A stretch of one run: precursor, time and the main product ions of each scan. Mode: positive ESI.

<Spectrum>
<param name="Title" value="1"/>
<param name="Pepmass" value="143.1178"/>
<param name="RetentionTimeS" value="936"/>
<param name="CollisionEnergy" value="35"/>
<masses>99.076 102.028 107.135 115.146 120.026 125.067 126.064 134.111</masses>
<heights>12 536 38 55 40 1000 11 54</heights>
</Spectrum>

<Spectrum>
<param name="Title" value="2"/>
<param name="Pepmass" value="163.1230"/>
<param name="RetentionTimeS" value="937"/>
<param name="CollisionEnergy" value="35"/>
<masses>83.116 89.124 90.937 101.048 105.036 115.069 119.077 120.088 121.126 122.117 131.140 132.147 133.129 135.087 145.050 147.084 154.120</masses>
<heights>26 484 100 102 30 27 17 15 39 104 83 10 12 179 1000 28 47</heights>
</Spectrum>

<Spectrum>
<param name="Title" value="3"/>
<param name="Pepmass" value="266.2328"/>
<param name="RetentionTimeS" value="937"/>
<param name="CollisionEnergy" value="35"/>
<masses>123.100 137.992 166.059 167.052 173.993 175.012 177.161 178.091 186.840 188.059 189.199 195.182 200.980 201.976 203.104 205.099 207.136 212.102 219.045 220.118 221.119 222.247 223.231 225.013 229.763 231.155 232.044 237.198 237.953 239.059 242.941 248.068 249.042 250.002 252.072 257.224</masses>
<heights>16 45 103 62 59 41 74 87 23 40 66 44 22 483 31 62 109 34 112 69 35 343 19 58 74 175 28 41 840 70 79 780 394 40 23 1000</heights>
</Spectrum>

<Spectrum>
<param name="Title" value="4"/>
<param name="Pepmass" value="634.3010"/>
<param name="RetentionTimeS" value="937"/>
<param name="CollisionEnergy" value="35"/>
<masses>454.233 455.280 472.275 473.245 616.356 617.305</masses>
<heights>32 56 1000 35 47 60</heights>
</Spectrum>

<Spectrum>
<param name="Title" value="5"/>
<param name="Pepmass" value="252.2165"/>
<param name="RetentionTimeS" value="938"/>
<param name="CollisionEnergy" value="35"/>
<masses>120.917 130.953 131.926 144.939 145.965 151.170 153.166 168.202 175.168 178.045 185.209 189.026 190.909 195.225 197.119 207.206 208.936 210.985 212.074 221.274 223.137 224.273 225.108 229.022 230.818 234.192 235.234 237.143 243.229 244.232 245.971</masses>
<heights>11 24 14 19 17 25 20 33 33 25 26 31 21 58 23 1000 49 83 66 14 48 31 24 13 25 227 194 41 99 29 32</heights>
</Spectrum>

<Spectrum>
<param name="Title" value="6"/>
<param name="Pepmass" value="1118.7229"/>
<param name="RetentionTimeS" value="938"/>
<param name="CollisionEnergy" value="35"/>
<masses>380.227 515.030 645.329 658.230 665.366 766.320 776.252 896.232 904.057 955.780 956.454 971.121 989.377 1017.315 1073.359 1081.841 1087.777</masses>
<heights>241 318 116 175 168 384 408 454 1000 496 559 360 394 634 158 569 696</heights>
</Spectrum>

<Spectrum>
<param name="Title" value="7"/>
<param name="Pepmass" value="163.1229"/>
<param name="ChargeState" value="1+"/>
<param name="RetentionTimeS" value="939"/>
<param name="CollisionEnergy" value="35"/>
<masses>89.109 101.113 114.941 119.133 122.078 131.111 135.113 139.980 145.051 156.851</masses>
<heights>382 103 38 35 88 136 193 29 1000 21</heights>
</Spectrum>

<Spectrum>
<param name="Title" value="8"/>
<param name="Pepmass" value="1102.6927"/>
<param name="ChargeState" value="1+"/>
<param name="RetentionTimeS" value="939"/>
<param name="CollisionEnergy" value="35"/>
<masses>339.200 356.208 357.252 372.243 391.169 392.420 457.172 485.383 486.240 487.263 504.234 505.124 514.287 515.262 536.234 580.225 599.454 607.236 608.191 620.080 632.100 633.266 647.226 648.214 665.262 666.255 687.289 745.993 858.507 892.377 893.370 971.458 989.708 1044.347 1074.394 1084.420</masses>
<heights>86 23 37 27 32 27 22 109 177 87 26 29 24 40 27 22 20 42 126 28 32 30 185 244 678 1000 23 28 34 109 91 105 73 343 23 547</heights>
</Spectrum>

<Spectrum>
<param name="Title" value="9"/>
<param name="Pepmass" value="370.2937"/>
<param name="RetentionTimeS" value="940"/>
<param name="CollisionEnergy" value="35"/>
<masses>122.075 173.045 249.108 353.126 360.868</masses>
<heights>1000 28 335 10 10</heights>
</Spectrum>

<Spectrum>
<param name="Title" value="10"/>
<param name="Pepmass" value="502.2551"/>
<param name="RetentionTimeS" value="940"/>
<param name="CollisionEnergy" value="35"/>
<masses>470.233</masses>
<heights>1000</heights>
</Spectrum>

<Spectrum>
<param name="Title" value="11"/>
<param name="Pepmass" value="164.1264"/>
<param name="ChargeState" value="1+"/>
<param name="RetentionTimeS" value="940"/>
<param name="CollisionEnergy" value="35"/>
<masses>88.113 108.136 116.150 121.056 128.088 135.120 136.009 140.944 146.076 147.083 147.966 149.007 154.873</masses>
<heights>186 447 454 39 26 274 729 62 1000 193 169 159 511</heights>
</Spectrum>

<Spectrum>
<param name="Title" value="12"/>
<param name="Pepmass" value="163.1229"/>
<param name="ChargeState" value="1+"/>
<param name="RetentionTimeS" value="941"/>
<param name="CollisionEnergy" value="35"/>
<masses>91.083 100.990 107.142 117.068 119.107 122.128 131.049 135.047 140.081 142.008 145.082 145.813 147.024</masses>
<heights>86 94 1000 37 33 94 59 154 12 196 756 22 15</heights>
</Spectrum>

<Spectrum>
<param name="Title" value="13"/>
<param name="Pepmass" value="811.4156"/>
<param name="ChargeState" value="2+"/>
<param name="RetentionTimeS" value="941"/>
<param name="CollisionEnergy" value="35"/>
<masses>308.295 439.268 456.079 538.242 555.428 658.155 666.198 667.019 671.065 671.962 680.234 680.991 722.772 723.502 728.075 728.964 736.735 737.495 788.455 789.464 793.230 794.001 802.167 994.541 995.542 996.421 1065.393 1066.447 1067.577 1164.538 1165.498 1166.526 1221.465 1222.544 1223.549 1359.634</masses>
<heights>29 13 21 14 14 20 144 37 15 15 536 145 128 58 67 15 1000 338 231 15 48 89 36 25 48 16 52 75 18 83 160 73 28 70 26 21</heights>
</Spectrum>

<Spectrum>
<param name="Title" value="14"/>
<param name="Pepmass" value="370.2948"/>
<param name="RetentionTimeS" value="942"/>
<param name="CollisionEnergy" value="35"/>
<masses>122.121 173.075 178.090 249.128 352.167 353.281</masses>
<heights>1000 27 22 331 15 14</heights>
</Spectrum>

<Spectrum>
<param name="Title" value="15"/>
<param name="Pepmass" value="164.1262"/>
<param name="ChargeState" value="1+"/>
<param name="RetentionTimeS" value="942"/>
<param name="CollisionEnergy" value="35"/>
<masses>89.039 90.111 90.967 102.038 105.094 116.133 117.148 119.077 120.130 121.022 122.091 123.041 124.116 133.003 136.111 140.867 142.052 143.013 147.079 155.185</masses>
<heights>186 172 45 176 37 241 37 22 60 185 126 108 42 43 1000 138 74 451 64 372</heights>
</Spectrum>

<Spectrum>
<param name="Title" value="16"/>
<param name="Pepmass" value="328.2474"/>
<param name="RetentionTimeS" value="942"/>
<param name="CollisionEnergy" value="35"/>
<masses>103.114 105.123 207.139 283.312 284.112 310.110 312.119</masses>
<heights>73 1000 40 16 102 13 11</heights>
</Spectrum>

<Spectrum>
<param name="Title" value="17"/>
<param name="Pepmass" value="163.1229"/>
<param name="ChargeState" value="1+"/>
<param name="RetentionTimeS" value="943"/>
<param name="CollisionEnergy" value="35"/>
<masses>83.034 101.026 107.127 117.006 120.102 122.007 131.113 135.054 142.148 145.151 146.944 153.946 154.808</masses>
<heights>13 52 1000 19 172 71 49 107 105 450 11 41 14</heights>
</Spectrum>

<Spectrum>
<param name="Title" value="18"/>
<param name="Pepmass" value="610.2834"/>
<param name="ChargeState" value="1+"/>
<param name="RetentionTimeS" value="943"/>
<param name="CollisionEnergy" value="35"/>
<masses>174.138 175.218 192.095 195.000 196.056 224.210 225.151 236.239 237.124 334.337 336.158 337.156 338.312 349.276 365.192 366.206 367.224 368.134 369.264 381.295 397.224 398.225 405.318 413.211 414.373 435.334 436.264 437.175 448.242 449.295 450.302 561.179 577.502 578.246 592.278 593.325</masses>
<heights>30 22 15 141 61 35 15 48 35 15 12 16 18 24 75 152 23 66 102 16 458 946 15 12 17 23 75 91 477 1000 20 15 38 356 31 42</heights>
</Spectrum>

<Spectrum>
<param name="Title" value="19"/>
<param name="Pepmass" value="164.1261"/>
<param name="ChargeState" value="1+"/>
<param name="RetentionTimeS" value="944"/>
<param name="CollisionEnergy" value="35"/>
<masses>72.079 73.060 83.917 90.068 101.012 105.062 107.071 116.078 118.115 119.116 123.037 128.066 135.014 136.062 140.943 146.149 152.096 154.863</masses>
<heights>45 34 34 30 133 110 728 144 84 97 55 82 153 1000 64 839 83 407</heights>
</Spectrum>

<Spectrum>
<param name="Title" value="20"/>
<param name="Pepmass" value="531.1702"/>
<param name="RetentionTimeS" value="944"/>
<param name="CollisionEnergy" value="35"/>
<masses>162.024 177.182 229.111 321.165 338.394 339.087 350.306 357.364 368.931 383.437 399.235 409.081 449.435 450.541 460.534 466.698 468.267 482.654 487.898 495.315 502.321 512.503 513.255 514.220</masses>
<heights>12 1000 11 107 111 255 13 14 152 12 52 17 51 26 13 14 12 13 11 25 17 34 53 36</heights>
</Spectrum>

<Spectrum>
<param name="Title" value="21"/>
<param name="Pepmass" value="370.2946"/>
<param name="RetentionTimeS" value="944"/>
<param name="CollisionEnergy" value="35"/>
<masses>105.081 115.021 173.113 178.139 249.130 252.195 259.239 280.339 281.886 332.980 352.105 361.001 361.932 363.835</masses>
<heights>399 19 116 47 1000 16 10 22 12 18 24 33 42 17</heights>
</Spectrum>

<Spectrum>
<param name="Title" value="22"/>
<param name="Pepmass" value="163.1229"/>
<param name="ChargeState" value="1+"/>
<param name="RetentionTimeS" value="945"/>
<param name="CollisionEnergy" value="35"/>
<masses>55.034 73.065 89.112 91.079 105.088 120.094 122.158 127.076 132.104 137.160 145.050 151.054 152.834</masses>
<heights>27 39 470 133 37 504 82 49 51 12 1000 29 14</heights>
</Spectrum>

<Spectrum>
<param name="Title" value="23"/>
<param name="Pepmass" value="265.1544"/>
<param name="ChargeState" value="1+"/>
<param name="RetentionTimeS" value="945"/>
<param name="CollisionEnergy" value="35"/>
<masses>114.140 152.111 177.085 206.112 223.225 248.108</masses>
<heights>118 83 854 216 17 1000</heights>
</Spectrum>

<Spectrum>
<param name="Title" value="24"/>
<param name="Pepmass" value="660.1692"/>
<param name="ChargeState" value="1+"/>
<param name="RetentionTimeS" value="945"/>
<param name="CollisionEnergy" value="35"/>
<masses>189.116 193.043 194.136 195.153 199.082 206.998 208.149 211.141 219.143 236.075 237.170 264.050 274.232 297.089 321.355 322.127 339.063 347.097 348.094 365.051 393.076 404.970 422.938 428.069 450.244 451.070 468.118 513.021 531.048 531.657 585.146 642.129 643.244</masses>
<heights>12 12 20 11 20 105 33 28 13 75 14 1000 43 44 16 31 106 51 11 31 312 27 33 41 24 13 208 70 452 15 561 66 25</heights>
</Spectrum>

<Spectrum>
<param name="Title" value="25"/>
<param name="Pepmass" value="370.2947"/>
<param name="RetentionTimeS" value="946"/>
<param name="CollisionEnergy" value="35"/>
<masses>115.023 173.225 177.212 249.132 329.000 352.376 353.042 353.706 361.061</masses>
<heights>18 59 12 1000 12 20 16 23 52</heights>
</Spectrum>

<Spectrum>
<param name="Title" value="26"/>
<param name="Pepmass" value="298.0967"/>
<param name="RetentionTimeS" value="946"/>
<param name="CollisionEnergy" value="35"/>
<masses>97.131 136.104 145.028 163.047 253.087</masses>
<heights>12 1000 21 60 29</heights>
</Spectrum>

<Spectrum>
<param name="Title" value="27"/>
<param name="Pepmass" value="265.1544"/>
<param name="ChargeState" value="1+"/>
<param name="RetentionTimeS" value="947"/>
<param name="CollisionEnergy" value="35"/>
<masses>98.054 114.086 115.090 152.135 177.033 206.131 223.270 248.166</masses>
<heights>22 122 92 77 793 226 11 1000</heights>
</Spectrum>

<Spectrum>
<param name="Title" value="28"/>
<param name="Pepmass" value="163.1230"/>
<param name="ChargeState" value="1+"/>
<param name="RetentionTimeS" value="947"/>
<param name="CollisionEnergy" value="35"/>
<masses>91.075 101.002 107.130 116.969 119.153 122.059 132.056 139.998 142.133 145.135 146.131 147.077</masses>
<heights>67 109 1000 57 42 82 35 16 71 778 13 34</heights>
</Spectrum>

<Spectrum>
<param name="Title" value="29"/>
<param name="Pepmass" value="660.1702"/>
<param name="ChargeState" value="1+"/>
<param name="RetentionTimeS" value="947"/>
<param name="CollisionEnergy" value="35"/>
<masses>194.155 199.119 207.105 208.179 211.118 219.089 236.053 264.063 274.128 297.154 321.919 338.921 347.192 348.034 365.051 393.124 404.979 422.874 428.133 450.050 450.916 468.101 513.155 531.142 585.097 597.165 642.063 643.111</masses>
<heights>18 19 83 30 15 24 65 1000 28 47 36 132 48 22 22 333 19 25 52 25 12 207 73 505 539 16 75 52</heights>
</Spectrum>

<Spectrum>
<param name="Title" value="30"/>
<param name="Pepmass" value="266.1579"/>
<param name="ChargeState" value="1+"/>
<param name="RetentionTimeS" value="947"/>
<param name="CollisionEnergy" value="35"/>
<masses>114.091 116.131 152.066 153.088 177.082 178.075 206.137 249.124</masses>
<heights>73 42 45 40 249 524 33 1000</heights>
</Spectrum>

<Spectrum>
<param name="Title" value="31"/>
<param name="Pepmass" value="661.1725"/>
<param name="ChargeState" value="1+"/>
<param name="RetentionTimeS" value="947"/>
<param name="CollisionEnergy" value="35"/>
<masses>194.126 207.077 208.100 209.160 211.191 236.061 237.103 264.040 265.126 274.135 275.195 297.140 298.143 321.372 322.065 339.013 339.999 348.201 366.185 392.984 394.022 405.362 423.201 424.030 428.038 429.162 451.093 468.139 469.159 514.082 531.052 532.132 585.168 586.168 642.971 644.118</masses>
<heights>30 80 108 29 24 94 56 1000 740 34 31 58 43 23 24 100 121 68 36 190 293 36 23 26 26 66 28 87 257 79 171 735 108 853 113 73</heights>
</Spectrum>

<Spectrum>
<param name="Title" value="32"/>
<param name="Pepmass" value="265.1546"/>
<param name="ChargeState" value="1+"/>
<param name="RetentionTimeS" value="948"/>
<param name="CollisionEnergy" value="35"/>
<masses>114.089 152.086 177.061 206.247 223.261 248.237</masses>
<heights>114 76 794 170 12 1000</heights>
</Spectrum>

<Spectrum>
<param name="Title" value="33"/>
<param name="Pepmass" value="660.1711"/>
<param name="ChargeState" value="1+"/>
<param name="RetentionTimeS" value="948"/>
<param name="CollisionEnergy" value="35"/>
<masses>193.100 194.116 195.080 207.002 208.040 211.203 219.075 236.100 256.128 264.065 274.196 297.057 319.911 321.993 339.006 347.005 365.174 375.217 393.077 404.841 422.909 428.103 450.126 468.147 486.188 513.193 531.106 567.156 579.092 585.203 642.221 643.184</masses>
<heights>14 20 11 79 52 38 25 123 15 1000 44 59 10 20 119 37 32 19 377 29 33 71 17 201 11 64 529 12 11 633 93 34</heights>
</Spectrum>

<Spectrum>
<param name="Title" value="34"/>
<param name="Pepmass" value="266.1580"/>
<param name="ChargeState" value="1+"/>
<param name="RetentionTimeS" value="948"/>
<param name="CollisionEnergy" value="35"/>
<masses>89.121 98.132 114.094 116.144 152.105 153.176 177.080 178.084 206.137 207.213 248.161 249.170</masses>
<heights>46 19 73 47 32 50 304 574 29 166 36 1000</heights>
</Spectrum>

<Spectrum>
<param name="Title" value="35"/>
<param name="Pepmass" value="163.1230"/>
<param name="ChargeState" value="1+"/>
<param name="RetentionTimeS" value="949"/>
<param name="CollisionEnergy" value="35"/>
<masses>93.094 101.099 107.016 115.056 119.121 120.161 121.152 122.054 132.069 134.164 135.131 137.044 144.192 145.118 146.017 147.088 150.911 154.046</masses>
<heights>14 81 1000 10 103 158 94 130 36 10 290 21 11 611 21 55 53 13</heights>
</Spectrum>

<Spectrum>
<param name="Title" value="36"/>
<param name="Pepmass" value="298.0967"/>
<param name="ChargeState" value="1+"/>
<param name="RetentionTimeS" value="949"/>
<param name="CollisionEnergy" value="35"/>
<masses>97.136 136.078 145.102 163.031 253.195</masses>
<heights>13 1000 27 61 24</heights>
</Spectrum>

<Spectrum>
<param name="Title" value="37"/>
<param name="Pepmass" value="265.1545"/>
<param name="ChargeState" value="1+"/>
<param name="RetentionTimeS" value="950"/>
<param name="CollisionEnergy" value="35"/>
<masses>98.111 114.105 137.153 152.129 177.129 206.143 223.170 248.157</masses>
<heights>32 133 10 76 866 200 15 1000</heights>
</Spectrum>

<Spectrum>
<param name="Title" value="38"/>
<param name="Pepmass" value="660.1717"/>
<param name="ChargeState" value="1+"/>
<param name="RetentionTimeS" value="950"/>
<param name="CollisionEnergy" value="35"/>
<masses>194.096 199.171 207.120 208.171 209.228 211.123 219.151 236.087 256.188 264.051 274.181 297.118 321.926 339.033 347.161 348.184 365.098 393.000 404.769 423.098 428.098 450.197 468.086 513.145 531.011 567.231 585.164 641.602 642.288 643.217</masses>
<heights>12 16 83 37 11 34 21 97 20 1000 45 44 42 104 45 16 34 352 31 16 53 20 207 55 479 22 502 19 71 45</heights>
</Spectrum>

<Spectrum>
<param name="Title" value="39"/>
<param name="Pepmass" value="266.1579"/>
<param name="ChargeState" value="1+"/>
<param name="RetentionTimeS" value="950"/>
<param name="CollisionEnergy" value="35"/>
<masses>98.017 99.078 114.147 152.010 153.096 177.089 178.110 207.257 224.232 249.082</masses>
<heights>14 13 99 47 41 275 591 187 16 1000</heights>
</Spectrum>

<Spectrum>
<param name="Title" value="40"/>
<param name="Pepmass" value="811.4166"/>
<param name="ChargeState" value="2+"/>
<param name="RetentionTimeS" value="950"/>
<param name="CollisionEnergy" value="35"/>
<masses>308.183 439.309 456.243 538.386 626.350 665.746 666.475 671.627 680.251 680.964 722.451 723.184 728.163 736.903 737.918 780.362 788.535 789.466 793.364 794.095 801.850 802.467 994.413 995.530 1065.396 1066.484 1067.540 1148.441 1164.500 1165.475 1166.545 1167.583 1221.652 1222.515 1223.594 1359.751</masses>
<heights>19 14 12 17 10 21 115 17 438 112 38 83 49 1000 31 12 194 17 46 57 21 27 19 16 34 53 11 13 71 165 49 11 30 59 19 19</heights>
</Spectrum>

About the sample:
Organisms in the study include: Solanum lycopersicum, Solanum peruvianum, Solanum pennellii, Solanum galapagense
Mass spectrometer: LTQ-FT (Thermo Fisher Scientific)
Sample: cultivar: LA1777; tissue: fruit; organism: Solanum habrochaites
Dataset: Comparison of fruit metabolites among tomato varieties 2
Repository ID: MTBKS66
